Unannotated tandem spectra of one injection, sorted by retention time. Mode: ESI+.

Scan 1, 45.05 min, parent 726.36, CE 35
strong (>30%): 613.43 627.32 628.35
medium (5-30%): 373.56 437.11 465.04 557.48 585.02 608.38 609.37 614.51 652.85 667.60 670.52 707.30 707.92 708.61
weak (<5%): 257.42 276.23 278.31 293.41 315.41 330.20 351.26 359.35 430.17 452.14 488.40 490.49 514.37 544.49 585.64 595.79 598.07 680.13 690.51

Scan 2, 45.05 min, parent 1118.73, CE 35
strong (>30%): 608.45 697.94 880.40 971.73 993.80 1001.52 1091.81
medium (5-30%): 816.56 857.61 877.35 895.38 910.61 937.74 946.46 962.73 1008.78 1100.65

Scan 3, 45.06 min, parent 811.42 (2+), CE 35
strong (>30%): 680.08 736.58
medium (5-30%): 666.00 681.00 722.67 737.49 787.82 788.64 793.17 801.69 1065.50 1164.58 1165.54 1221.55
weak (<5%): 308.15 456.19 666.88 671.94 723.40 727.87 794.01 994.49 1066.52 1166.55 1222.54

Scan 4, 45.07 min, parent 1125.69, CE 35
strong (>30%): 1066.69 1067.64
medium (5-30%): 995.70 1065.99 1106.64 1107.74
weak (<5%): 994.95 996.65 1038.74 1039.71 1096.58 1097.75

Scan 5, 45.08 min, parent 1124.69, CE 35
strong (>30%): 1065.70 1066.65
medium (5-30%): 994.58 995.67 1105.72 1106.69
weak (<5%): 863.50 1037.74 1038.69 1095.65 1096.77

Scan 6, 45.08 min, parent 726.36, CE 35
strong (>30%): 612.86 613.53 627.38 707.65
medium (5-30%): 278.41 334.71 353.30 371.51 393.26 399.79 415.07 427.80 455.62 513.60 591.36 596.59 597.26 608.12 609.28 610.47 614.40 628.52 631.73 635.64 666.51 679.73 708.46
weak (<5%): 262.10 267.01 366.44 585.33 611.13 656.36 664.37 681.83 687.84

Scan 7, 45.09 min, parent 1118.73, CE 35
strong (>30%): 657.31 753.63 811.83 956.43 958.58 1091.86
medium (5-30%): 668.29 747.57 894.44 930.79 938.15 1004.51 1008.71 1075.26

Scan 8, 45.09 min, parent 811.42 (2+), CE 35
strong (>30%): 680.08 736.37 737.05
medium (5-30%): 666.16 681.02 722.59 723.49 787.83 788.58 793.21 794.08 801.59 1065.42 1066.48 1164.58 1165.59 1221.52 1222.58
weak (<5%): 308.21 439.26 456.19 538.29 609.35 667.02 728.09 994.39 995.45 1166.47 1223.61

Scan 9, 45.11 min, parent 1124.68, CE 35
strong (>30%): 1065.67 1066.64
medium (5-30%): 994.56 995.63 1105.68 1106.75
weak (<5%): 898.57 1037.67 1038.68 1095.57 1096.66

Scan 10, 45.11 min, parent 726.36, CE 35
strong (>30%): 613.46
medium (5-30%): 269.34 381.02 413.36 472.45 476.19 496.47 512.22 515.35 584.47 595.06 601.53 609.40 614.64 627.06 627.68 628.62 631.37 640.39 652.15 679.50 698.35 707.49 708.09
weak (<5%): 277.33 375.17 383.37 447.33 464.73 564.17 577.27 598.47 608.25 611.46 685.21 709.47

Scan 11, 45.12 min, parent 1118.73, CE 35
strong (>30%): 455.38 781.49 877.49 904.49 912.75 962.16 1008.81 1090.71 1091.67 1097.74
medium (5-30%): 372.22 474.30 668.25 722.59 851.72 909.06 942.86 956.60 962.87 1013.88 1060.64 1076.05 1090.05 1101.37

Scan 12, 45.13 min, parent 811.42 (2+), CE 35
strong (>30%): 680.08 736.35 737.03
medium (5-30%): 665.78 666.54 680.99 722.66 723.43 727.89 788.22 788.95 793.68 801.65 1065.54 1066.66 1164.48 1165.56 1221.67
weak (<5%): 439.16 456.14 671.04 780.58 792.82 994.47 995.50 1136.50 1166.60 1222.63

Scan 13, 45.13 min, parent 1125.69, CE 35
strong (>30%): 1066.56 1067.62
medium (5-30%): 995.59 996.73 1106.64 1107.63
weak (<5%): 864.50 865.60 899.64 1038.67 1039.69 1096.60 1097.69

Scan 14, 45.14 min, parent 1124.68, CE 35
strong (>30%): 1065.68 1066.63
medium (5-30%): 994.57 995.70 1105.66 1106.58
weak (<5%): 898.58 1037.70 1038.67 1062.67 1095.54 1096.68

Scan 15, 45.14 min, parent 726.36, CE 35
strong (>30%): 613.37 627.72
medium (5-30%): 277.58 499.51 609.48 614.41 626.78 666.63 689.22 690.58 707.58 708.93 709.59
weak (<5%): 255.36 257.24 340.50 351.47 353.09 413.20 418.21 429.06 441.45 495.21 534.31 554.53 557.74 571.24 585.29 596.58 611.34 632.38 649.58 662.33 683.57 692.51 708.27

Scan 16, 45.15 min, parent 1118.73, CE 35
strong (>30%): 522.55 948.30 962.31 1090.64 1091.49
medium (5-30%): 627.36 668.44 673.59 696.60 747.31 774.36 781.39 876.48 890.75 894.84 945.56 1008.63 1021.49 1047.29 1074.60 1088.57 1089.65

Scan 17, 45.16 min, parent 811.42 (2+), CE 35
strong (>30%): 680.11 736.60
medium (5-30%): 666.16 681.02 722.61 737.45 788.16 793.58 1065.49 1066.53 1164.55 1165.57 1221.61
weak (<5%): 308.30 456.23 538.22 555.28 671.76 723.43 728.32 788.99 792.80 801.36 802.02 994.41 995.49 1166.66 1222.62

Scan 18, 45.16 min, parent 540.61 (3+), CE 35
strong (>30%): 358.12 472.10 490.76 522.91
medium (5-30%): 171.11 299.66 311.58 312.66 327.39 340.37 349.30 367.43 368.57 373.07 390.40 429.33 449.37 467.46 483.54 487.51 500.76 509.46 526.24 540.33 731.13
weak (<5%): 428.53

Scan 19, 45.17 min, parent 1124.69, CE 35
strong (>30%): 1065.66 1066.61
medium (5-30%): 994.62 995.62 1105.66 1106.73
weak (<5%): 863.52 864.43 1037.61 1038.69 1095.61 1096.68

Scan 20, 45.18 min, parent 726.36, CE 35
strong (>30%): 613.40 627.37 707.38
medium (5-30%): 333.35 353.13 373.44 429.38 454.17 469.51 511.25 529.33 585.54 605.95 608.48 609.27 612.73 614.24 628.55 631.43 636.40 640.62 659.96 663.98 699.74 708.08
weak (<5%): 289.93 293.99 331.60 364.28 542.34 546.36 550.31 584.33 599.67 611.40 689.21

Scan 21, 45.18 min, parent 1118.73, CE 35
strong (>30%): 1007.65 1008.52 1091.71
medium (5-30%): 526.16 667.45 763.47 776.47 817.67 844.91 852.15 877.27 909.55 959.73 1021.77 1022.90 1075.88 1089.98

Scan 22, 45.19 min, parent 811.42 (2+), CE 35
strong (>30%): 680.10 736.63
medium (5-30%): 666.09 681.01 722.41 723.06 737.50 787.87 788.58 793.13 1065.54 1066.58 1164.55 1165.60 1222.59
weak (<5%): 666.98 727.83 728.59 793.93 801.82 994.40 995.54 1166.61 1221.57

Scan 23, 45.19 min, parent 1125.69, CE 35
strong (>30%): 1066.69 1067.65
medium (5-30%): 995.68 1065.98 1106.61 1107.67
weak (<5%): 864.52 996.71 1038.69 1039.69 1096.56 1097.74

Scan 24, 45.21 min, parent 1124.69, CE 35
strong (>30%): 1065.68 1066.64
medium (5-30%): 994.56 995.61 1105.70 1106.66
weak (<5%): 863.53 864.47 1037.69 1038.73 1062.81 1095.59 1096.63

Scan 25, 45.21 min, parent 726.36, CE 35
strong (>30%): 613.55 627.33 707.16
medium (5-30%): 263.14 273.73 333.24 335.11 363.34 429.51 478.18 495.62 496.25 509.50 527.50 585.56 609.40 614.62 625.48 628.36 631.43 636.96 645.53 658.50 663.80 685.71 689.36 690.59 707.76 708.52
weak (<5%): 372.34 433.41 530.26 532.55 594.73 608.15 647.55

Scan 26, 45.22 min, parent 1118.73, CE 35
strong (>30%): 523.34 533.24 654.57 729.39 877.55 912.80 928.73 962.81 963.59 1001.06 1059.90 1088.99 1091.49 1101.64
medium (5-30%): 497.36 561.25 597.26 866.16 946.37 958.85 960.64 1008.59 1044.43

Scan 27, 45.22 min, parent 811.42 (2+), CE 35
strong (>30%): 680.21 736.63
medium (5-30%): 666.12 681.06 722.67 737.51 787.90 788.65 793.26 794.09 1065.47 1164.53 1165.56 1221.55 1222.59
weak (<5%): 308.33 667.05 671.33 723.52 727.73 728.53 801.80 994.48 995.62 1066.44 1166.56

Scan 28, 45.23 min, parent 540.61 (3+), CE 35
strong (>30%): 185.23 367.10 424.01 448.52 450.36 505.78 506.39 513.71 522.55 523.41 525.63
medium (5-30%): 197.32 221.20 241.13 242.07 255.01 275.62 287.27 311.61 327.30 357.58 361.22 397.17 414.19 423.28 427.16 429.10 441.43 466.75 472.80 475.84 481.45 482.34 485.29 495.14 626.40

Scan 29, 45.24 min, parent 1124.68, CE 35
strong (>30%): 1065.71 1066.66
medium (5-30%): 994.56 995.69 1105.67 1106.69
weak (<5%): 864.60 1037.66 1038.62 1095.59 1096.75

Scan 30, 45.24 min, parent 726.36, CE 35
strong (>30%): 609.61 613.45 627.50 707.25 708.09
medium (5-30%): 266.13 315.59 329.09 333.34 335.98 369.30 423.68 471.51 478.60 497.28 513.85 536.03 568.48 574.40 584.27 585.60 591.23 596.53 597.55 608.17 611.12 612.43 614.58 619.52 622.43 628.39 655.02 675.63 685.56 689.42 690.62

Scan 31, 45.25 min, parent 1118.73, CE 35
strong (>30%): 489.06 576.65 760.87 767.49 816.50 877.60 910.56 985.92 1091.34 1091.95 1101.27
medium (5-30%): 586.90 602.30 610.37 722.44 779.48 806.72 828.16 912.54 924.47 994.56 1008.33 1041.93 1075.69 1090.10

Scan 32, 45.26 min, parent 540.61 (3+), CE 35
strong (>30%): 210.31 274.09 327.10 406.36 414.46 443.63 457.15 494.54 508.04 522.83 582.47 809.12 872.64
medium (5-30%): 185.46 193.18 199.25 260.87 269.15 273.10 283.62 333.34 347.13 373.56 375.22 441.05 449.90 467.35 470.64 485.32 496.21 509.09 521.74 523.55 626.65

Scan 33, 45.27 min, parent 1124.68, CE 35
strong (>30%): 1065.72 1066.65
medium (5-30%): 994.63 995.60 1105.70 1106.65
weak (<5%): 864.64 1037.61 1038.67 1095.63 1096.63

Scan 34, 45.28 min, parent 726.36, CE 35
strong (>30%): 613.33 614.34 627.32
medium (5-30%): 319.32 341.32 405.78 431.16 459.45 469.02 473.16 478.16 501.22 571.48 584.39 585.58 607.32 609.21 685.45 695.27 707.31 708.53 709.41
weak (<5%): 354.40 404.19 428.97 438.90 515.23 518.19 537.17 557.61 567.05 595.40 597.64 628.56 636.61 680.11

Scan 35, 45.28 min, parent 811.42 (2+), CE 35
strong (>30%): 680.09 736.58
medium (5-30%): 666.12 680.99 722.63 737.38 788.18 789.08 793.62 801.72 1065.45 1164.51 1165.56 1221.62
weak (<5%): 456.31 667.15 723.49 727.72 728.52 792.78 994.39 995.55 1066.57 1166.59 1222.63

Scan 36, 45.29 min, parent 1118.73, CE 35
strong (>30%): 914.76 1000.81 1091.60
medium (5-30%): 422.26 477.32 587.73 588.57 707.48 758.26 763.58 768.57 775.38 861.11 892.54 906.63 920.37 938.43 962.52 990.42 1023.77 1076.46 1089.25 1101.45

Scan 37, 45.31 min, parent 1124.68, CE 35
strong (>30%): 1065.68 1066.65
medium (5-30%): 994.61 995.62 1105.63 1106.63
weak (<5%): 863.42 898.57 1037.66 1038.65 1095.59 1096.65

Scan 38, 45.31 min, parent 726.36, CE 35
strong (>30%): 609.42 613.36 627.38
medium (5-30%): 275.17 287.39 315.59 332.03 333.41 342.42 389.15 510.98 514.79 524.31 552.55 572.67 585.53 595.92 601.08 602.57 611.42 614.31 628.72 646.53 655.55 674.98 702.55 707.39 708.40 718.30
weak (<5%): 260.03 273.22 329.33 398.09 499.21 579.43 679.40

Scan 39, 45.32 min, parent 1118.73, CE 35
strong (>30%): 948.64 965.79 1006.63 1089.66 1091.88
medium (5-30%): 506.04 602.43 606.71 686.77 720.73 763.76 833.73 851.42 880.64 985.96 990.79 1008.44 1022.51 1049.65 1056.39 1090.90 1100.30
weak (<5%): 956.31 1088.71

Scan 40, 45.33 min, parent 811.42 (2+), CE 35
strong (>30%): 679.83 680.48 736.40 737.09
medium (5-30%): 666.15 722.62 723.42 727.79 788.17 788.93 793.65 801.74 994.49 1065.59 1066.54 1164.55 1165.61 1166.67 1221.53 1222.61
weak (<5%): 308.25 439.27 456.20 555.29 626.26 667.15 671.34 681.48 728.54 780.45 792.71 794.50 802.56 995.44 1067.53

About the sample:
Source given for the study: Brassica oleracea var. capitata
Acquired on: LTQ-FT (Thermo Fisher Scientific)
This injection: organism: Brassica oleracea var. capitata; cultivar: YR Seisyun; treatment: 0t compost
Project: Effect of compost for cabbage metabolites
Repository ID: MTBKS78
